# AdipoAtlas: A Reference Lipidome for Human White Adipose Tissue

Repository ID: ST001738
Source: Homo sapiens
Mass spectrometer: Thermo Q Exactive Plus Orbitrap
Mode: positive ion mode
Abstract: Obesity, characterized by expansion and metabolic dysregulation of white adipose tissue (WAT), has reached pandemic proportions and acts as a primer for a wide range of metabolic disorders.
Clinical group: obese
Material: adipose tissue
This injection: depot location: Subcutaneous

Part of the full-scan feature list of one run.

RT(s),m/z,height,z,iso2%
36,638.572,6.0e6,1,-
36,419.352,5.6e6,1,-
36,444.384,5.6e6,1,22
36,431.352,5.0e6,1,-
36,301.141,4.8e6,1,-
36,423.247,4.5e6,1,-
36,577.519,4.3e6,1,7
36,641.582,4.2e6,1,-
36,165.091,4.1e6,-,-
37,338.342,9.4e7,1,2
37,279.159,9.0e7,1,1
37,382.368,8.5e7,1,3
37,432.238,3.2e7,1,-
37,428.410,2.7e7,1,-
37,205.086,2.5e7,1,-
37,234.185,2.5e7,1,-
37,444.405,2.4e7,1,5
37,267.172,2.3e7,-,-
37,484.473,1.9e7,1,-
37,482.457,1.4e7,1,-
37,462.394,1.2e7,1,-
37,876.802,1.2e7,1,20
37,848.771,1.2e7,1,27
37,452.322,1.1e7,1,-
37,556.530,1.0e7,1,-
37,294.207,8.4e6,1,-
37,391.284,7.3e6,1,-
37,644.510,6.8e6,1,-
37,312.290,6.8e6,1,-
37,464.446,6.5e6,1,-
37,430.244,6.4e6,1,-
37,324.290,6.2e6,1,-
37,299.121,6.0e6,1,-
37,568.530,5.8e6,1,-
37,902.817,5.3e6,-,-
37,211.110,5.2e6,-,-
37,401.342,5.1e6,1,-
37,822.755,5.1e6,1,-
37,309.206,4.8e6,1,-
37,550.520,4.7e6,1,-
37,350.290,4.6e6,-,-
37,350.327,4.4e6,1,-
37,385.346,4.0e6,-,-
39,487.324,9.9e6,1,-
39,521.468,7.5e6,1,-
39,165.048,7.4e6,1,-
39,568.428,6.8e6,1,-
39,860.604,6.7e6,1,16
39,531.351,6.3e6,1,-
39,515.356,4.6e6,-,-
39,443.298,4.4e6,1,-
39,599.391,4.3e6,1,-
39,171.138,1.0e7,1,-
39,181.029,4.5e6,-,-
40,415.212,3.4e7,1,-
40,286.144,4.5e6,1,-
41,369.352,1.8e7,1,4
43,207.159,4.5e7,1,-
43,294.228,2.0e7,1,-
43,277.201,1.8e7,-,-
43,430.380,9.5e6,1,-
43,179.091,5.5e6,-,-
43,205.080,1.0e8,1,5
43,446.399,6.0e7,1,5
43,316.212,3.3e7,1,-
43,235.181,3.2e7,1,-
43,432.238,2.7e7,1,-
43,224.186,1.5e7,1,-
43,234.185,1.4e7,1,31
43,438.343,1.1e7,1,-
43,443.298,8.7e6,1,-
43,394.317,8.4e6,-,-
43,487.324,8.1e6,1,-
43,484.473,7.5e6,1,-
43,436.296,6.7e6,1,-
43,179.064,6.4e6,1,-
43,299.183,6.0e6,-,-
43,482.457,5.7e6,1,-
43,229.141,5.7e6,-,-
43,380.337,5.3e6,1,-
43,394.353,5.2e6,1,-
43,268.175,4.9e6,-,-
43,299.121,4.9e6,-,-
43,462.394,4.5e6,1,-
43,466.374,4.0e6,1,-
45,487.324,5.5e6,-,-
46,228.196,2.0e7,1,-
46,482.369,1.8e7,1,-
46,173.107,1.7e7,1,-
46,444.405,1.4e7,-,-
46,428.410,1.3e7,1,-
46,172.072,1.0e7,-,-
46,424.363,9.2e6,1,-
46,521.468,8.5e6,1,-
46,438.379,8.5e6,1,-
46,502.374,8.2e6,1,-
46,275.212,6.9e6,1,-
46,223.118,6.9e6,1,-
46,510.400,5.7e6,1,-
46,251.185,5.5e6,1,-
46,556.530,4.3e6,1,-
46,410.348,4.2e6,1,-
47,312.290,6.7e7,1,2
47,199.001,2.2e7,-,-
47,526.395,1.9e7,1,6
47,312.202,1.6e7,1,-
47,644.510,1.5e7,1,9
47,570.422,1.5e7,1,-
47,173.079,1.3e7,1,-
47,546.400,1.2e7,1,6
47,482.405,1.1e7,1,-
47,356.228,1.0e7,1,-
47,216.113,1.0e7,-,-
47,468.390,1.0e7,1,-
47,298.274,9.4e6,1,-
47,526.432,9.0e6,1,-
47,324.290,8.3e6,1,-
47,512.416,8.0e6,1,-
47,209.138,7.4e6,1,-
47,554.427,5.9e6,1,-
47,454.374,5.8e6,1,-
47,598.453,5.3e6,1,-
47,440.358,5.1e6,1,-
47,498.400,4.8e6,1,-
47,874.786,4.5e6,1,-
47,310.274,4.4e6,1,-
49,168.123,9.9e6,-,-
49,590.427,7.6e6,-,-
49,384.322,5.6e6,-,-
49,484.385,3.9e6,-,-
50,369.352,6.1e6,-,-
51,243.183,4.5e6,2,-
52,195.123,2.3e8,1,-
52,151.097,5.2e7,-,-
52,196.126,2.0e7,1,-
52,218.129,1.9e7,1,-
52,614.448,1.4e7,1,6
52,204.113,6.1e6,-,-
52,556.442,5.9e6,1,-
52,570.458,5.9e6,1,-
52,518.457,5.3e6,-,-
52,642.479,4.2e6,1,-
52,698.469,4.2e6,-,-
53,217.105,5.6e7,-,-
53,212.149,1.4e7,-,-
53,240.181,7.5e6,-,-
53,634.453,6.4e6,1,-
53,600.469,4.9e6,-,-
53,288.290,4.8e6,-,-
54,326.086,8.6e6,1,-
55,288.150,1.1e7,1,-
55,232.108,7.5e6,1,-
55,218.108,4.5e6,1,-
55,233.079,4.2e6,-,-
55,372.223,1.7e7,1,-
55,658.474,1.6e7,1,7
55,358.188,1.0e7,-,-
55,786.521,6.1e6,1,-
55,742.495,5.5e6,1,-
55,686.505,4.8e6,1,-
55,663.430,4.7e6,-,-
55,678.479,4.5e6,1,-
57,730.531,4.4e6,1,9
57,702.500,1.1e7,-,-
59,239.149,1.5e8,1,1
59,256.176,6.5e7,1,1
59,348.211,6.4e6,-,-
59,416.249,8.7e6,1,-
60,261.131,6.4e7,1,1
60,277.105,1.2e7,1,6
60,284.207,9.4e6,1,-
60,421.204,4.0e6,-,-
61,746.526,9.6e6,1,13
61,570.547,6.9e6,1,8
61,830.547,5.1e6,-,-
65,163.098,4.1e6,1,-
66,301.205,1.7e7,-,-
66,246.124,1.2e7,-,-
66,446.303,8.3e6,2,-
66,460.275,4.9e6,1,-
68,284.178,5.9e6,1,-
70,300.202,1.3e8,-,-
70,283.175,5.2e7,-,-
70,305.157,3.3e7,1,1
70,203.184,1.2e7,1,-
70,358.201,1.1e7,1,-
70,384.223,1.0e7,1,-
70,321.131,6.9e6,1,-
70,790.552,5.6e6,-,-
70,246.206,5.1e6,1,-
70,230.129,5.0e6,-,-
70,328.233,5.0e6,1,-
71,202.180,1.0e8,1,1
71,428.249,1.2e7,1,3
71,468.317,1.1e7,2,-
71,282.279,9.6e6,1,-
71,806.562,8.3e6,1,15
71,286.274,5.8e6,1,-
72,311.185,6.8e6,1,-
74,157.975,1.1e7,1,41
74,426.306,6.5e6,2,-
74,198.185,4.7e6,-,-
74,227.175,4.4e6,1,-
75,344.228,9.3e7,1,1
75,327.201,1.1e7,1,-
77,256.208,2.0e7,1,-
77,255.211,4.5e6,-,-
78,244.191,1.5e7,1,-
78,226.180,1.2e7,1,-
79,163.098,5.7e6,-,-
80,365.157,4.8e6,-,-
83,349.183,1.4e7,1,-
83,472.275,1.3e7,1,3
83,393.209,8.8e6,1,-
83,365.157,5.7e6,-,-
83,477.231,4.5e6,1,-
84,448.319,7.3e6,2,-
84,490.330,6.1e6,-,-
89,388.254,7.2e7,1,2
89,199.001,2.6e7,-,-
89,516.302,1.5e7,1,4
89,512.343,5.6e6,2,-
93,214.090,5.5e7,-,-
93,158.027,4.0e6,-,-
95,470.332,4.4e6,2,-
98,453.210,4.3e6,1,-
101,432.280,5.3e7,1,2
101,437.236,1.1e7,1,-
101,453.210,5.7e6,1,-
106,340.197,5.0e6,1,-
106,158.013,4.8e6,-,-
108,409.331,3.2e7,1,3
108,199.001,2.8e7,1,39
108,560.328,1.6e7,1,5
108,481.262,7.2e6,1,-
108,181.028,7.1e6,1,-
108,565.283,5.1e6,1,-
111,163.098,4.0e6,-,-
114,476.307,3.7e7,1,3
114,481.262,9.5e6,1,-
114,200.997,8.9e6,-,-
114,497.236,4.2e6,1,-
118,200.997,7.9e6,-,-
118,481.262,6.4e6,1,-
118,609.309,6.0e6,1,-
121,300.289,3.7e8,1,2
121,282.279,8.7e7,1,1
121,268.263,1.5e7,1,1
122,163.098,4.3e6,-,-
122,298.274,4.1e6,1,-
123,286.274,5.1e7,1,1
123,525.288,1.2e7,1,-
123,609.309,9.6e6,1,5
123,200.997,7.9e6,-,-
123,541.262,6.3e6,1,-
123,203.184,4.2e6,1,-
125,202.180,3.8e7,1,-
125,200.997,7.0e6,-,-
125,274.274,3.9e6,-,-
126,520.333,5.3e7,1,4
126,525.288,2.4e7,1,-
126,604.354,2.2e7,1,5
126,541.262,1.4e7,1,-
126,609.309,1.3e7,1,6
126,625.283,4.4e6,1,-
126,163.098,5.6e6,-,-
129,163.098,4.8e6,-,-
130,525.288,1.8e7,1,-
130,541.262,8.9e6,1,-
130,609.309,6.7e6,1,-
139,157.975,8.9e6,1,35
139,200.997,7.6e6,-,-
139,653.335,5.5e6,1,9
139,333.207,4.3e6,2,-
140,214.090,6.3e7,-,-
144,564.359,6.2e7,1,5
144,648.380,2.3e7,1,7
144,569.314,1.9e7,1,5
144,653.335,8.1e6,1,-
144,585.288,7.9e6,1,6
145,151.098,4.6e6,-,-
147,163.098,6.4e6,1,-
151,158.027,5.3e6,1,-
155,246.206,8.3e6,1,-
155,157.975,6.8e6,-,-
158,608.385,3.5e7,1,6
158,355.220,2.2e7,2,-
158,346.707,8.1e6,2,-
159,692.406,2.0e7,1,8
159,613.340,1.4e7,1,-
159,697.361,9.3e6,1,8
159,629.314,6.2e6,1,-
159,151.098,5.3e6,-,-
159,153.113,4.6e6,-,-
161,613.340,1.2e7,1,-
161,264.232,7.2e6,1,-
161,629.314,5.1e6,-,-
162,288.290,8.5e7,1,1
162,272.185,2.9e7,1,1
162,151.098,5.9e6,1,2
162,248.222,2.6e7,1,-
162,406.202,1.3e7,1,3
162,165.114,4.2e6,-,-
164,219.174,5.2e6,1,-
165,304.263,7.9e6,1,-
165,200.997,5.8e6,-,-
165,151.098,5.2e6,-,-
166,214.090,5.2e7,-,-
168,157.975,9.4e6,-,-
168,200.997,8.0e6,-,-
168,151.098,4.1e6,-,-
173,214.090,4.8e7,-,-
174,212.118,7.9e6,1,-
174,151.098,4.0e6,-,-
177,325.171,5.3e6,1,-
180,200.997,9.2e6,-,-
186,157.975,1.0e7,1,39
186,377.233,8.0e6,2,-
186,198.185,4.4e6,-,-
187,151.098,5.3e6,-,-
189,608.385,4.1e6,1,-
189,652.411,4.1e6,1,-
190,157.975,1.1e7,-,-
192,151.098,4.8e6,-,-
193,158.013,4.7e6,1,-
193,159.970,4.3e6,-,-
200,159.970,4.5e6,-,-
200,181.028,6.5e6,-,-
203,199.001,3.0e7,-,-
203,157.975,1.2e7,-,-
203,151.098,4.5e6,-,-
206,158.013,6.8e6,-,-
206,159.970,5.3e6,-,-
209,199.001,3.2e7,1,40
209,377.233,8.1e6,2,-
209,181.028,8.0e6,-,-
209,199.039,4.1e6,1,-
212,652.411,5.0e6,1,-
214,326.378,1.8e7,1,3
214,157.975,1.4e7,-,-
214,158.012,7.0e6,1,-
218,181.028,7.6e6,-,-
222,214.090,5.5e7,-,-
222,163.098,6.0e6,-,-
222,158.027,4.4e6,-,-
223,181.028,6.1e6,-,-
225,750.543,1.3e7,1,-
225,752.559,1.3e7,1,12
225,157.975,1.1e7,1,39
225,332.331,2.2e7,1,3
226,163.098,4.9e6,-,-
228,724.527,2.1e7,1,10
228,157.975,1.1e7,1,39
228,399.246,1.0e7,1,-
228,357.235,6.7e6,1,-
228,158.012,4.5e6,-,-
231,304.300,8.1e7,1,2
231,181.028,5.3e6,-,-
234,200.997,9.9e6,-,-
234,768.553,6.2e6,1,10
234,181.028,5.7e6,-,-
236,199.001,3.2e7,-,-
236,304.300,2.9e7,-,-
236,159.970,5.0e6,-,-
237,399.246,1.0e7,2,-
237,724.527,9.3e6,1,-
237,357.236,8.2e6,2,-
237,768.553,6.3e6,1,9
237,700.527,6.2e6,1,-
237,702.543,5.6e6,1,9
237,728.559,4.6e6,1,-
237,696.437,4.5e6,1,8
237,151.098,4.3e6,1,-
241,157.975,1.3e7,-,-
241,181.028,9.2e6,-,-
241,744.553,4.7e6,1,-
242,214.090,5.3e7,-,-
242,163.098,6.8e6,1,-
243,159.970,5.6e6,1,15
243,199.039,4.1e6,-,-
244,744.554,4.8e6,1,-
245,298.347,2.8e7,1,2
245,181.028,9.5e6,1,-
246,200.997,1.4e7,1,-
246,159.970,6.1e6,-,-
246,718.538,4.3e6,1,-
247,157.975,1.6e7,-,-
247,158.013,8.5e6,-,-
247,199.039,5.2e6,-,-
247,211.012,4.2e6,-,-
250,304.300,3.2e7,1,2
250,157.975,1.4e7,1,38
250,158.013,7.9e6,1,-
252,214.090,5.6e7,-,-
252,158.027,4.4e6,-,-
255,199.001,3.3e7,1,40
255,199.039,5.0e6,-,-
257,181.028,1.2e7,1,-
258,151.098,4.2e6,-,-
259,151.098,4.3e6,-,-
